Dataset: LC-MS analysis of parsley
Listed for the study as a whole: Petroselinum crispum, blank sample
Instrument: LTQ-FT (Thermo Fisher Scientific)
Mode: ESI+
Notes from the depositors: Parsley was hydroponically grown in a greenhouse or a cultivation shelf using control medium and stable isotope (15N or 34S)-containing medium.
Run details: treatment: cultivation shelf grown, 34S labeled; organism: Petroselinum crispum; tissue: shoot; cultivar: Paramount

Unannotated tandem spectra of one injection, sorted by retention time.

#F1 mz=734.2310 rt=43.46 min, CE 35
{"peak_mz": [271.2137, 288.2097, 420.2285, 519.3082, 558.3810, 565.3084, 602.3499, 651.2164, 690.2333, 716.1923], "y": [19, 18, 57, 29, 18, 18, 15, 550, 999, 55]}

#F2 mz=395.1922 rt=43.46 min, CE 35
{"peak_mz": [146.9397, 230.9757, 249.1310, 269.3119, 324.9605, 333.2539, 341.0304, 345.9832, 351.1243, 358.9195, 368.3242, 376.9609, 378.1011, 386.1787], "y": [132, 92, 142, 27, 28, 53, 41, 29, 615, 112, 46, 999, 50, 87]}

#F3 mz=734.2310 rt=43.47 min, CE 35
{"peak_mz": [271.1403, 288.1991, 420.3082, 519.2048, 558.3419, 565.2319, 602.2673, 651.2172, 652.3358, 690.2801, 691.1982, 716.2709], "y": [14, 12, 43, 20, 15, 14, 18, 546, 13, 999, 46, 56]}

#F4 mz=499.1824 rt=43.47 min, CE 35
{"peak_mz": [285.1533, 287.2234, 330.9893, 334.8497, 365.3362, 445.3283, 452.2439, 453.4300, 455.4345, 463.2674, 471.3795, 480.4787, 481.3856, 482.3160], "y": [34, 41, 28, 37, 32, 37, 159, 227, 99, 90, 79, 407, 999, 116]}

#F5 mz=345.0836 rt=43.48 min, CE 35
{"peak_mz": [241.0375, 271.1584], "y": [999, 19]}

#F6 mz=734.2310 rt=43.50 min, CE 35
{"peak_mz": [271.1828, 420.3577, 519.3084, 558.2772, 565.2198, 602.3149, 651.2213, 690.2703, 691.1999, 716.2010], "y": [13, 44, 17, 16, 12, 16, 569, 999, 27, 49]}

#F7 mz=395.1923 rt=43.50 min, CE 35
{"peak_mz": [145.0629, 147.0256, 193.2230, 231.0716, 249.1302, 309.1246, 315.2501, 340.9700, 348.7332, 351.1855, 357.1612, 359.0720, 367.2549, 377.1424], "y": [32, 131, 50, 63, 169, 59, 42, 53, 87, 786, 32, 57, 66, 999]}

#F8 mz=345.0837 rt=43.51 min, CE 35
{"peak_mz": [241.0849, 271.1569], "y": [999, 20]}

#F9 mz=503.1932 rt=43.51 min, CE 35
{"peak_mz": [175.0415, 193.2062, 219.1317, 299.3207, 311.1925, 314.3237, 323.2264, 335.0603, 341.2224, 369.7247, 402.2336, 459.4560, 467.1014, 485.2998], "y": [96, 83, 85, 114, 247, 79, 732, 79, 135, 85, 102, 141, 147, 999]}

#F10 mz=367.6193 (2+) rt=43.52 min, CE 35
{"peak_mz": [271.0743, 301.6165, 310.3401, 314.2356, 323.2261, 332.2578, 345.7773, 402.2562, 410.2512, 420.3545, 446.3010, 464.2071, 558.2291, 602.2278], "y": [999, 142, 69, 47, 36, 82, 84, 45, 43, 51, 98, 245, 54, 158]}

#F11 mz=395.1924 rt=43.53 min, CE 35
{"peak_mz": [146.8981, 197.2318, 249.3049, 303.2883, 304.8938, 345.1650, 349.3795, 351.1072, 359.0249, 365.2294, 368.4454, 377.1237, 379.0858, 386.1683], "y": [48, 54, 51, 71, 57, 42, 160, 999, 207, 46, 78, 856, 48, 71]}

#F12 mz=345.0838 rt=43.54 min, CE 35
{"peak_mz": [241.0489, 271.1102], "y": [999, 20]}

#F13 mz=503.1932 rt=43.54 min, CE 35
{"peak_mz": [175.0664, 273.2140, 311.1891, 323.1149, 340.3258, 341.2071, 380.4016, 384.6945, 422.0168, 440.3301, 442.2555, 459.2619, 470.4365, 485.3345], "y": [232, 88, 229, 999, 122, 352, 106, 87, 137, 160, 93, 572, 108, 651]}

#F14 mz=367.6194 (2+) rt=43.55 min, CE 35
{"peak_mz": [271.1117, 284.2543, 301.6424, 310.2592, 314.2166, 323.1470, 332.2258, 345.7821, 402.1972, 410.2901, 420.2600, 446.2479, 464.2640, 602.1913], "y": [999, 85, 194, 185, 52, 49, 112, 117, 57, 48, 64, 101, 261, 171]}

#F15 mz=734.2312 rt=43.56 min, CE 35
{"peak_mz": [271.1590, 420.3091, 421.3485, 520.2499, 559.4316, 603.3370, 651.2671, 652.2111, 653.2772, 691.2365, 692.3054, 717.3300, 718.3971], "y": [15, 30, 29, 11, 17, 22, 84, 500, 155, 999, 320, 56, 16]}

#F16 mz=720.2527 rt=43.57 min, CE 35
{"peak_mz": [252.0509, 270.1798, 271.1819, 288.2159, 301.2222, 384.2241, 402.2680, 420.2606, 421.2820, 570.2795, 571.3851, 588.2963, 589.3510, 702.3424], "y": [67, 999, 106, 233, 172, 155, 178, 636, 108, 290, 112, 356, 88, 68]}

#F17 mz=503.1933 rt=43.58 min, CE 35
{"peak_mz": [201.2153, 256.2260, 289.0553, 309.1878, 310.9707, 323.1833, 341.2011, 361.2516, 459.1718, 471.1401, 484.3104, 485.3770, 486.3766, 487.2961], "y": [79, 108, 112, 129, 264, 999, 367, 85, 295, 82, 195, 612, 116, 85]}

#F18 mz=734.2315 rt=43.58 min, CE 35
{"peak_mz": [420.2333, 421.3517, 434.3966, 520.1805, 559.3928, 603.2115, 651.4095, 652.2145, 653.2522, 690.4464, 691.2621, 692.3681, 717.2178, 718.3474], "y": [38, 38, 23, 18, 31, 32, 157, 541, 418, 131, 999, 849, 75, 54]}

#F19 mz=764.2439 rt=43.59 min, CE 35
{"peak_mz": [268.1096, 296.1204, 301.1731, 314.1411, 332.1685, 410.2441, 428.3488, 446.2929, 464.2985, 614.4128, 632.2703, 718.3107, 745.4139, 746.4223], "y": [16, 56, 67, 165, 233, 61, 46, 67, 228, 59, 999, 46, 35, 18]}

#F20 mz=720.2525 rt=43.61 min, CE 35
{"peak_mz": [252.1686, 270.1552, 271.1559, 288.2544, 301.1018, 384.1946, 402.2330, 420.2689, 421.2934, 570.2989, 571.2571, 588.3055, 589.3737, 702.3243], "y": [63, 999, 127, 226, 167, 160, 174, 589, 100, 294, 95, 339, 86, 58]}

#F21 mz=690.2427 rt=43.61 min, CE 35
{"peak_mz": [241.1190, 270.1866, 271.1702, 288.1502, 345.1782, 384.3543, 402.2224, 420.2484, 457.2450, 475.1861, 540.3303, 558.2332, 600.3266, 672.3288], "y": [25, 175, 116, 339, 41, 30, 23, 999, 24, 19, 62, 668, 18, 20]}

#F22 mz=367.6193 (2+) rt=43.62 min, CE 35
{"peak_mz": [271.0150, 284.3181, 301.7128, 310.2564, 311.3540, 314.1888, 323.1451, 324.4086, 332.2666, 345.6652, 446.2417, 464.2730, 558.3679, 602.2214], "y": [999, 268, 202, 822, 167, 58, 119, 130, 77, 93, 115, 263, 58, 159]}

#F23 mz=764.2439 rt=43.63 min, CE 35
{"peak_mz": [296.2932, 301.0712, 314.1884, 332.1885, 410.3301, 428.3548, 446.2430, 464.3195, 614.2471, 617.0606, 632.3299, 718.3635, 745.3559, 746.4144], "y": [52, 95, 175, 245, 109, 32, 58, 220, 51, 20, 999, 23, 34, 50]}

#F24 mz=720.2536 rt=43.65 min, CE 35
{"peak_mz": [270.1682, 271.1868, 288.2464, 301.1334, 384.2692, 402.2246, 409.1849, 420.2538, 421.2929, 487.2051, 570.2762, 571.2916, 588.2514, 589.2424], "y": [999, 106, 219, 173, 148, 175, 61, 610, 100, 62, 304, 95, 337, 94]}

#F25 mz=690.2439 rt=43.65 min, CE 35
{"peak_mz": [241.1033, 270.1862, 271.1111, 288.2675, 345.0962, 384.2939, 402.3268, 420.3383, 457.1782, 475.2267, 540.3348, 558.3185, 671.2663, 672.4149], "y": [27, 226, 98, 355, 36, 47, 38, 999, 32, 27, 68, 711, 19, 28]}

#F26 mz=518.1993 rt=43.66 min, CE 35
{"peak_mz": [286.2330, 354.2224, 371.7394, 372.3794, 389.2386, 443.2965, 475.2582, 499.5701, 500.4156, 501.3771], "y": [29, 12, 34, 36, 999, 92, 11, 27, 21, 73]}

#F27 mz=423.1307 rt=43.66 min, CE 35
{"peak_mz": [173.9936, 183.0769, 205.1604, 261.1671, 275.0833, 368.0712, 377.8120, 379.1351, 386.4319, 387.3570, 404.2408, 405.1943, 409.2315, 413.4044], "y": [282, 111, 134, 999, 260, 150, 240, 305, 258, 233, 842, 500, 131, 346]}

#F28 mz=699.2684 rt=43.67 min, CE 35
{"peak_mz": [309.1852, 315.1974, 321.2440, 323.2405, 489.3600, 501.0743, 523.1164, 537.2778, 567.0825, 568.4620, 569.4405, 573.3988, 680.3834, 681.3555], "y": [981, 135, 283, 120, 216, 131, 189, 292, 128, 120, 124, 164, 999, 977]}

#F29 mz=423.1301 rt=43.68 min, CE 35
{"peak_mz": [174.1547, 212.9376, 240.8738, 249.0919, 261.0551, 275.2927, 291.0363, 322.8636, 327.3467, 335.0056, 378.3781, 386.0032, 404.2610, 405.2940], "y": [140, 81, 40, 39, 999, 156, 52, 61, 40, 35, 96, 51, 388, 345]}

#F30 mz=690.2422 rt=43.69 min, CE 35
{"peak_mz": [241.0882, 252.2012, 270.1241, 271.1238, 288.2554, 345.0881, 384.2776, 402.3052, 420.2476, 457.1909, 540.3144, 558.3049, 671.1870, 672.3973], "y": [33, 23, 291, 90, 319, 52, 43, 66, 999, 33, 74, 724, 31, 30]}

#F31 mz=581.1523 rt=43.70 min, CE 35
{"peak_mz": [271.1952, 287.1099, 449.1212, 563.0820], "y": [13, 999, 289, 16]}

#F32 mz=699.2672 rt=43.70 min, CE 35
{"peak_mz": [291.1921, 309.2122, 327.1721, 359.3775, 501.2666, 507.0637, 537.2675, 573.4604, 623.4465, 655.4448, 663.5255, 669.6076, 680.3040, 681.2846], "y": [105, 999, 88, 91, 380, 93, 367, 119, 104, 142, 82, 105, 649, 830]}

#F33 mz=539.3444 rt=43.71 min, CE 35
{"peak_mz": [287.2366, 323.1964, 335.1601, 421.3411, 424.4048, 437.2538, 457.6670, 493.2387, 495.2527, 497.4866, 503.3383, 508.5317, 521.3051, 522.5477], "y": [94, 184, 169, 91, 107, 120, 102, 250, 211, 120, 107, 184, 999, 250]}

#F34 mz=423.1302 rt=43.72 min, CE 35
{"peak_mz": [174.0728, 187.0339, 240.9267, 261.0875, 269.3138, 336.0907, 377.1357, 386.3852, 393.4256, 394.7043, 404.3455, 405.3462, 408.0939, 409.0449], "y": [244, 50, 48, 999, 33, 36, 33, 80, 32, 39, 430, 248, 62, 61]}

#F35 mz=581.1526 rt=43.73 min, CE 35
{"peak_mz": [271.1484, 287.1067, 449.1685, 563.3632], "y": [17, 999, 294, 18]}

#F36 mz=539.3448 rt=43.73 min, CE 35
{"peak_mz": [329.0324, 356.9962, 359.4338, 361.4245, 399.3120, 408.1129, 420.8363, 433.3403, 477.7187, 495.3473, 503.5175, 521.2162, 522.4181, 529.7761], "y": [117, 167, 156, 185, 142, 117, 136, 184, 164, 185, 124, 999, 276, 161]}

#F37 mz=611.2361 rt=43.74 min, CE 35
{"peak_mz": [287.2120, 301.9521, 317.0897, 449.1780, 479.1076, 567.2604, 575.3531, 592.6893, 593.3987], "y": [18, 13, 999, 29, 274, 12, 10, 26, 43]}

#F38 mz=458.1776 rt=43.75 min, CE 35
{"peak_mz": [181.0073, 282.8589, 296.2834, 303.2749, 306.1990, 310.1479, 311.2038, 329.1459, 376.1263, 413.1661, 439.3612, 440.3507, 443.2805, 444.3941], "y": [295, 26, 42, 32, 176, 999, 270, 411, 24, 97, 81, 645, 22, 42]}

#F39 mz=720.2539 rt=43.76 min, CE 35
{"peak_mz": [252.2066, 270.2000, 288.2001, 301.1272, 384.2708, 402.2424, 409.2322, 420.2275, 487.1730, 505.1636, 570.3641, 588.3172, 701.3249, 702.3915], "y": [72, 999, 251, 225, 152, 181, 80, 694, 73, 54, 395, 458, 45, 84]}

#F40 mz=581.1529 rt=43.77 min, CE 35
{"peak_mz": [271.1433, 287.0630, 449.0797, 563.4064], "y": [17, 999, 292, 15]}

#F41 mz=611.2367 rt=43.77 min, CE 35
{"peak_mz": [317.1935, 345.1072, 449.2117, 479.1686, 592.4521, 593.2198], "y": [999, 10, 33, 325, 14, 30]}

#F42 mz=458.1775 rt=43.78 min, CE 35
{"peak_mz": [181.0461, 306.3027, 309.0037, 310.1583, 311.2111, 329.1141, 391.6920, 393.0669, 413.2245, 414.2979, 421.6629, 435.1161, 439.7637, 440.4083], "y": [266, 53, 25, 999, 190, 506, 28, 33, 38, 43, 26, 28, 245, 376]}

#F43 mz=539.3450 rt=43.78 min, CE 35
{"peak_mz": [273.0386, 290.1638, 291.1229, 394.2007, 411.6550, 420.4020, 423.3392, 477.2038, 484.3333, 495.2519, 503.3598, 509.5679, 521.2903, 522.5851], "y": [277, 111, 204, 107, 190, 139, 197, 139, 118, 331, 300, 118, 999, 434]}

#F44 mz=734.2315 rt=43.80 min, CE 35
{"peak_mz": [271.1904, 288.2842, 332.2410, 420.2470, 464.3425, 519.2452, 558.4185, 565.1707, 602.2140, 651.2009, 690.2953, 716.2625], "y": [24, 16, 15, 53, 16, 24, 14, 18, 35, 556, 999, 67]}

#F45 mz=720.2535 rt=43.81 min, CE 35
{"peak_mz": [246.1349, 252.1118, 270.1849, 288.2367, 301.1309, 384.2045, 402.3423, 409.3062, 420.2696, 487.3137, 570.2948, 588.3892, 701.5269, 702.3765], "y": [68, 68, 999, 314, 220, 145, 199, 88, 696, 56, 387, 554, 81, 110]}

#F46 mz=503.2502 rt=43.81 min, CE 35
{"peak_mz": [307.3456, 322.9712, 339.0891, 341.3035, 345.0477, 349.3531, 387.2304, 397.4812, 437.9623, 457.2840, 459.5211, 467.2927, 485.3955, 486.4277], "y": [61, 76, 41, 144, 146, 53, 47, 41, 66, 41, 101, 110, 999, 157]}

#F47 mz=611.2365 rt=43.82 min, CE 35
{"peak_mz": [287.0273, 303.0974, 317.1096, 435.2415, 449.1650, 479.1014, 592.9713, 593.8051], "y": [14, 13, 999, 12, 34, 287, 41, 18]}

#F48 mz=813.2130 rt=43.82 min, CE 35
{"peak_mz": [271.0774, 403.1679, 433.1811, 519.2249, 627.3112, 645.1683, 651.2180, 663.2119, 680.5988, 681.2789, 759.4243, 776.4011, 777.3166, 795.1064], "y": [528, 50, 50, 815, 111, 251, 580, 638, 33, 348, 25, 37, 119, 999]}

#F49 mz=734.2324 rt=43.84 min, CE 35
{"peak_mz": [271.2437, 288.3018, 332.3333, 420.3115, 464.2944, 519.2675, 558.4197, 565.2349, 602.3211, 651.2272, 690.2827, 715.4580, 716.2660], "y": [22, 17, 28, 57, 19, 31, 20, 17, 40, 572, 999, 10, 56]}

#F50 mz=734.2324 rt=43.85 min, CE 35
{"peak_mz": [271.1826, 288.2649, 332.3321, 420.3220, 464.3401, 519.2352, 558.2556, 565.1755, 602.2704, 651.2231, 652.2557, 690.2908, 691.2729, 716.1863], "y": [19, 14, 22, 47, 26, 21, 17, 16, 51, 577, 54, 999, 115, 65]}

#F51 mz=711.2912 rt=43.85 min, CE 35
{"peak_mz": [271.2487, 408.3699, 462.3772, 549.2354, 554.2269, 565.1336, 579.3602, 675.4041, 678.2747, 679.2532, 692.2778, 693.3375, 694.1240, 701.4944], "y": [150, 49, 109, 123, 95, 280, 57, 167, 70, 123, 942, 999, 53, 56]}

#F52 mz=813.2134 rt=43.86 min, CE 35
{"peak_mz": [271.1481, 403.3301, 433.2081, 519.2374, 565.1934, 627.2267, 645.1310, 651.2448, 663.2343, 681.2448, 776.5662, 777.2871, 794.5343, 795.2753], "y": [553, 46, 77, 999, 35, 52, 164, 796, 396, 165, 38, 60, 186, 493]}

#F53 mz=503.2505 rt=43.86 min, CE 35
{"peak_mz": [284.0096, 289.2125, 311.0681, 314.2390, 329.2344, 357.3269, 386.3900, 414.8883, 457.2202, 459.3653, 467.3667, 485.4132, 486.4001, 493.7277], "y": [71, 57, 60, 66, 48, 62, 54, 51, 171, 133, 68, 999, 240, 150]}

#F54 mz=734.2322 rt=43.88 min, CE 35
{"peak_mz": [271.1720, 288.2409, 332.2750, 420.3422, 464.3273, 519.2910, 558.3425, 565.1840, 602.3294, 651.1860, 690.2486, 715.5659, 716.3854], "y": [22, 14, 28, 52, 27, 27, 20, 17, 47, 576, 999, 14, 64]}

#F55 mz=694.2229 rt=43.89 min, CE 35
{"peak_mz": [247.1337, 289.1392, 339.0993, 357.0953, 393.1664, 425.1646, 443.1483, 461.1475, 478.9483, 643.3201, 657.2740, 661.3340, 675.3152, 676.3366], "y": [162, 181, 207, 139, 174, 144, 388, 667, 429, 209, 225, 193, 999, 269]}

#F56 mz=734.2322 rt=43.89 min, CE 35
{"peak_mz": [271.1805, 288.1975, 332.3037, 420.3013, 464.3226, 519.1960, 558.2147, 565.2453, 602.2972, 651.1984, 652.2621, 690.2488, 691.2684, 716.2065], "y": [16, 13, 32, 52, 30, 18, 20, 23, 61, 581, 78, 999, 146, 66]}

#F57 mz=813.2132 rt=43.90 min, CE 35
{"peak_mz": [271.0828, 313.1501, 403.0822, 433.2124, 519.2442, 627.1544, 645.2651, 651.1605, 663.2510, 681.2416, 759.2570, 777.4232, 794.4796, 795.1738], "y": [495, 26, 53, 46, 999, 40, 60, 694, 215, 135, 19, 41, 75, 212]}

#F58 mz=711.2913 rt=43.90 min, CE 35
{"peak_mz": [271.2177, 337.2305, 343.3202, 389.1809, 463.3260, 549.3594, 565.2376, 597.2583, 660.5416, 664.2587, 675.3652, 679.1743, 692.3286, 693.3533], "y": [109, 55, 154, 46, 96, 40, 87, 45, 95, 57, 185, 135, 572, 999]}

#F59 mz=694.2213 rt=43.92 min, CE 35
{"peak_mz": [230.9758, 247.0896, 289.1953, 339.1349, 357.0926, 389.2075, 393.1102, 443.0815, 461.0582, 479.1484, 643.3041, 661.2993, 675.2675, 676.3642], "y": [183, 288, 228, 244, 235, 186, 243, 516, 906, 492, 212, 188, 999, 345]}

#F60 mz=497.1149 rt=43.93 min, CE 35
{"peak_mz": [272.2112, 288.9385, 316.8306, 329.1428, 401.0742, 435.4903, 452.7291, 453.4320, 460.2970, 461.3398, 463.4641, 475.5128, 478.2209, 479.3010], "y": [38, 24, 37, 18, 29, 44, 82, 194, 396, 239, 18, 31, 999, 737]}

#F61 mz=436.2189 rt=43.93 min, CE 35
{"peak_mz": [255.1690, 271.1508, 311.1893, 350.2940, 354.7918, 355.4390, 371.9819, 376.1862, 408.3260, 417.2519, 418.3023, 422.0479, 426.7003, 430.1421], "y": [60, 55, 53, 58, 87, 92, 57, 62, 60, 265, 999, 56, 78, 67]}

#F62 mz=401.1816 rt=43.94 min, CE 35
{"peak_mz": [197.1258, 201.1119, 225.2242, 243.1702, 261.1874, 278.9327, 301.1247, 319.1985, 329.0986, 339.1675, 364.7155, 365.3250, 383.0937, 391.9997], "y": [38, 25, 60, 53, 43, 24, 34, 42, 35, 33, 32, 101, 999, 30]}

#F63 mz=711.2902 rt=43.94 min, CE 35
{"peak_mz": [271.1088, 343.2729, 389.2988, 554.3095, 565.3310, 579.1906, 597.3918, 657.3876, 674.3224, 675.3264, 678.0721, 679.3401, 692.3218, 693.3292], "y": [53, 73, 117, 88, 65, 56, 94, 69, 87, 198, 51, 74, 676, 999]}

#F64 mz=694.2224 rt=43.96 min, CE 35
{"peak_mz": [231.0059, 247.1105, 289.2148, 339.0140, 357.0421, 389.2181, 393.0528, 425.0879, 443.1603, 461.0173, 479.0411, 643.3019, 675.2869, 676.3435], "y": [206, 312, 283, 305, 178, 155, 255, 199, 537, 999, 674, 164, 840, 295]}

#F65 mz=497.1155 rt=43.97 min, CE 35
{"peak_mz": [287.0785, 334.1643, 337.1059, 411.2330, 421.4034, 451.0688, 452.6915, 453.3506, 460.1989, 461.2563, 468.5101, 478.2238, 479.3220, 480.3378], "y": [14, 14, 16, 23, 28, 21, 52, 257, 326, 181, 21, 999, 679, 15]}

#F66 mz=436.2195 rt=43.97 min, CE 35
{"peak_mz": [274.2281, 332.7019, 346.9705, 390.3122, 392.2617, 393.2247, 400.0869, 401.1916, 405.8529, 408.3102, 410.9518, 417.7373, 418.3688, 419.1890], "y": [137, 113, 66, 181, 180, 79, 74, 154, 94, 109, 80, 392, 999, 93]}

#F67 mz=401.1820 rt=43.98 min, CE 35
{"peak_mz": [145.0868, 179.0840, 183.1131, 189.0060, 197.0914, 201.0354, 225.1580, 242.9992, 261.2816, 301.0850, 347.1084, 357.1027, 365.0877, 383.2120], "y": [25, 39, 30, 36, 44, 40, 72, 82, 59, 87, 49, 30, 105, 999]}

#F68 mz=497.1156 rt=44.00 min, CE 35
{"peak_mz": [299.1958, 309.3492, 317.2560, 334.2372, 335.2971, 397.1303, 411.4276, 452.5475, 453.2794, 460.3673, 461.2844, 478.2551, 479.2508, 488.5253], "y": [32, 31, 28, 72, 22, 26, 32, 50, 341, 280, 321, 999, 588, 21]}

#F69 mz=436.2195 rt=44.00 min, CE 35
{"peak_mz": [274.1942, 347.1368, 347.8492, 357.4058, 375.3162, 376.3149, 391.1429, 392.3542, 399.3643, 405.2355, 406.4342, 408.2390, 417.4725, 418.3925], "y": [121, 113, 108, 98, 132, 104, 140, 340, 140, 129, 126, 188, 156, 999]}

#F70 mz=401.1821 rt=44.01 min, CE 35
{"peak_mz": [144.9452, 151.0593, 177.0273, 183.1005, 225.1442, 243.1638, 261.1791, 279.2058, 301.1044, 319.0912, 329.1703, 339.3069, 365.3313, 383.1552], "y": [22, 22, 26, 25, 101, 61, 41, 23, 59, 31, 24, 26, 71, 999]}

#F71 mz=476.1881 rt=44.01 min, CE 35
{"peak_mz": [181.0247, 191.0605, 226.1167, 244.0417, 311.1028, 327.2767, 329.1876, 347.2589, 401.2821, 458.2972], "y": [20, 43, 13, 13, 137, 11, 999, 173, 69, 37]}

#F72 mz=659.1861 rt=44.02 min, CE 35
{"peak_mz": [393.3383, 414.1650, 439.2697, 483.1248, 527.4343, 588.7417, 614.6418, 615.5521, 622.3724, 623.2687, 626.4557, 627.5024, 640.4294, 641.4329], "y": [163, 209, 261, 183, 155, 155, 204, 420, 406, 431, 215, 491, 999, 847]}

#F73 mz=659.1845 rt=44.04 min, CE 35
{"peak_mz": [393.3680, 414.1890, 425.8251, 439.0380, 495.3452, 496.4648, 527.1094, 582.3036, 605.5226, 615.3088, 623.4231, 627.3993, 640.4239, 641.4077], "y": [142, 147, 150, 121, 118, 126, 256, 165, 126, 493, 439, 274, 999, 802]}

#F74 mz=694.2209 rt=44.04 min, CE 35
{"peak_mz": [205.1074, 213.0451, 231.0642, 247.0831, 273.0843, 289.1403, 339.1075, 357.0900, 393.1874, 425.1445, 443.1204, 461.0934, 478.9152, 676.2450], "y": [98, 109, 140, 280, 135, 258, 197, 172, 237, 143, 456, 999, 565, 148]}

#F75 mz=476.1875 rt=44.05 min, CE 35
{"peak_mz": [149.1141, 167.0586, 181.0426, 190.9772, 226.1065, 244.0029, 311.2354, 329.1465, 346.0438, 347.1613, 401.2637, 458.3893], "y": [17, 10, 22, 39, 21, 16, 153, 999, 13, 249, 82, 49]}

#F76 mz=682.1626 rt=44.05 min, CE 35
{"peak_mz": [214.0631, 230.9844, 255.1420, 273.1533, 318.1295, 336.0616, 377.1288, 395.0981, 396.1374, 482.2675, 500.1310, 518.1115, 645.1638, 663.2933], "y": [40, 91, 35, 31, 48, 61, 28, 999, 21, 17, 156, 259, 62, 92]}

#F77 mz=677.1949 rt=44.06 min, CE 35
{"peak_mz": [420.2681, 477.2845, 520.4157, 522.2043, 557.9483, 588.8226, 615.0320, 630.7668, 633.2110, 644.8674, 645.6149, 658.4195, 659.4325, 668.3181], "y": [148, 240, 149, 168, 161, 132, 206, 163, 246, 366, 147, 603, 999, 186]}

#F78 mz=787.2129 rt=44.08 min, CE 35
{"peak_mz": [287.1458, 309.0238, 317.2250, 329.2861, 339.1624, 359.1602, 449.1925, 479.0739, 501.3840, 625.1536, 754.2355, 755.4579, 768.2675, 769.4222], "y": [999, 41, 155, 91, 556, 69, 814, 133, 55, 247, 94, 30, 119, 32]}

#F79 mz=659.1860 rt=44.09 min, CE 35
{"peak_mz": [414.2792, 435.0139, 483.2726, 496.5314, 497.3082, 527.2416, 568.1428, 573.0878, 615.0914, 622.5046, 623.4792, 640.6411, 641.4108, 649.6935], "y": [316, 351, 209, 226, 264, 258, 202, 201, 349, 234, 292, 999, 645, 342]}

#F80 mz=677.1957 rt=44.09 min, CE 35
{"peak_mz": [411.1077, 467.3161, 484.3559, 501.2457, 514.4747, 615.5076, 627.4443, 632.2004, 633.3518, 640.7209, 641.4142, 645.2866, 658.1708, 659.3113], "y": [128, 135, 235, 197, 341, 150, 126, 130, 282, 305, 135, 310, 686, 999]}

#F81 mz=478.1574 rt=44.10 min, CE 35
{"peak_mz": [181.1750, 212.9916, 301.2455, 310.1028, 329.3026, 330.2279, 331.2386, 347.0046, 348.1331, 349.1729, 433.4871, 450.4087, 459.2585, 460.2401], "y": [148, 598, 470, 107, 164, 999, 469, 144, 282, 178, 314, 147, 178, 301]}

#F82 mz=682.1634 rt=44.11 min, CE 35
{"peak_mz": [214.0084, 231.0181, 255.1554, 273.1059, 318.1348, 336.1966, 377.1192, 395.1000, 396.1208, 500.2310, 517.5101, 518.2387, 645.2114, 663.1238], "y": [47, 85, 25, 36, 50, 43, 28, 999, 26, 113, 32, 225, 30, 49]}

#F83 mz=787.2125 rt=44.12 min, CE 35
{"peak_mz": [287.1736, 308.9890, 317.1628, 321.1389, 329.1367, 339.1413, 359.2163, 449.1354, 479.1006, 607.2624, 625.1294, 754.3948, 768.4433, 769.2284], "y": [999, 66, 227, 54, 116, 720, 36, 917, 151, 41, 276, 28, 50, 65]}

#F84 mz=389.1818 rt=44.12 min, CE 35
{"peak_mz": [163.0376, 191.1186, 209.0910, 227.0008, 266.2562, 300.1778, 323.9586, 339.1853, 345.3655, 353.2719, 371.1855, 380.1478], "y": [11, 37, 112, 82, 38, 71, 12, 24, 37, 78, 999, 12]}

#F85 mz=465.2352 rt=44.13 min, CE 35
{"peak_mz": [270.1047, 292.1218, 300.2278, 303.1638, 318.3192, 333.0511, 384.3307, 399.0475, 429.1941, 432.6988, 437.3953, 447.1795, 448.2107, 450.4430], "y": [28, 25, 50, 999, 27, 37, 33, 50, 88, 40, 84, 166, 31, 41]}

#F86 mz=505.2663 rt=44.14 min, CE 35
{"peak_mz": [263.1192, 271.2584, 325.9532, 329.3174, 371.3978, 373.3282, 403.3601, 435.5348, 438.7486, 465.8170, 466.9716, 487.1638, 489.2987, 490.4380], "y": [88, 86, 99, 235, 93, 299, 112, 166, 97, 82, 83, 999, 83, 78]}

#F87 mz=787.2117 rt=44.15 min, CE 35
{"peak_mz": [287.0683, 309.1736, 317.1671, 321.1902, 329.1628, 339.1401, 359.1837, 431.2455, 449.1926, 479.1208, 607.2180, 625.2224, 768.2318, 769.2562], "y": [999, 49, 261, 47, 118, 631, 61, 42, 760, 220, 58, 304, 40, 64]}

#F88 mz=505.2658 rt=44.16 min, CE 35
{"peak_mz": [218.0959, 261.0692, 280.2990, 288.1906, 313.1755, 334.8409, 343.2209, 362.3760, 373.3134, 382.0534, 403.4300, 457.2744, 461.2174, 487.1197], "y": [232, 140, 126, 131, 214, 176, 266, 150, 840, 136, 121, 121, 265, 999]}

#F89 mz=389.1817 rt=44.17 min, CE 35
{"peak_mz": [163.0403, 191.1181, 209.0591, 227.0709, 266.1794, 300.0630, 345.2690, 353.1898, 371.1568], "y": [15, 39, 100, 70, 27, 62, 43, 66, 999]}

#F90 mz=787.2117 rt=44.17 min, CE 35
{"peak_mz": [287.1024, 288.1995, 309.0317, 317.2167, 321.1843, 329.1780, 339.0639, 359.1331, 449.0912, 450.0822, 479.1129, 607.1500, 625.1003, 769.2424], "y": [999, 40, 92, 323, 62, 149, 619, 63, 929, 33, 244, 73, 327, 88]}

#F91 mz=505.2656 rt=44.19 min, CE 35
{"peak_mz": [273.1272, 303.3290, 343.3142, 371.0969, 371.7036, 373.1318, 415.7902, 438.9375, 439.8846, 461.4634, 469.4463, 473.1009, 487.3158, 490.5024], "y": [159, 171, 371, 225, 218, 999, 349, 202, 147, 159, 136, 296, 824, 183]}
